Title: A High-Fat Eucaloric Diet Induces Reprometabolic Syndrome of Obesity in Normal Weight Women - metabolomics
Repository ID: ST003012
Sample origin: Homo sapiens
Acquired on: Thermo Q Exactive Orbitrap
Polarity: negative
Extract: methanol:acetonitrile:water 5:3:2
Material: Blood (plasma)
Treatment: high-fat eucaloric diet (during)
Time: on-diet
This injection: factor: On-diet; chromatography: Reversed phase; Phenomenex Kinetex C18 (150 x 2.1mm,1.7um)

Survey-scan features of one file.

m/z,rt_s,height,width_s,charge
351.998,229,8.2e4,3,-
122.032,229,7.5e4,6,-
528.310,229,5.9e4,5,-
348.001,229,3.6e5,4,-
832.514,229,2.8e5,4,1
882.530,229,2.1e5,4,1
476.279,229,1.8e5,3,1
602.347,229,1.3e5,3,1
306.077,229,7.6e4,2,-
164.071,229,5.4e4,1,-
115.002,229,5.3e4,6,-
209.004,229,4.5e4,3,-
747.567,229,2.6e5,5,-
816.577,229,1.8e5,6,1
761.582,229,1.7e5,3,1
142.974,229,1.3e5,4,-
808.514,229,1.2e5,4,1
652.384,229,9.2e4,5,-
578.347,229,7.8e4,4,-
854.497,229,7.6e4,4,1
782.499,229,7.4e4,4,-
241.092,229,7.4e4,4,-
568.361,229,7.2e4,5,-
806.498,229,6.5e4,6,1
680.415,229,6.3e4,4,-
664.348,229,5.8e4,6,-
722.426,229,4.9e4,4,-
758.498,229,4.8e4,1,-
106.043,229,4.1e4,3,-
648.351,229,4.0e4,3,-
353.996,229,3.7e4,2,-
708.410,229,3.5e4,3,-
272.883,230,3.6e5,3,-
192.911,230,2.1e5,12,-
165.018,230,1.2e5,6,-
156.990,230,1.1e5,3,-
273.883,230,9.1e4,3,-
142.943,230,6.1e4,10,-
183.934,230,5.6e4,8,-
171.019,230,5.2e4,10,-
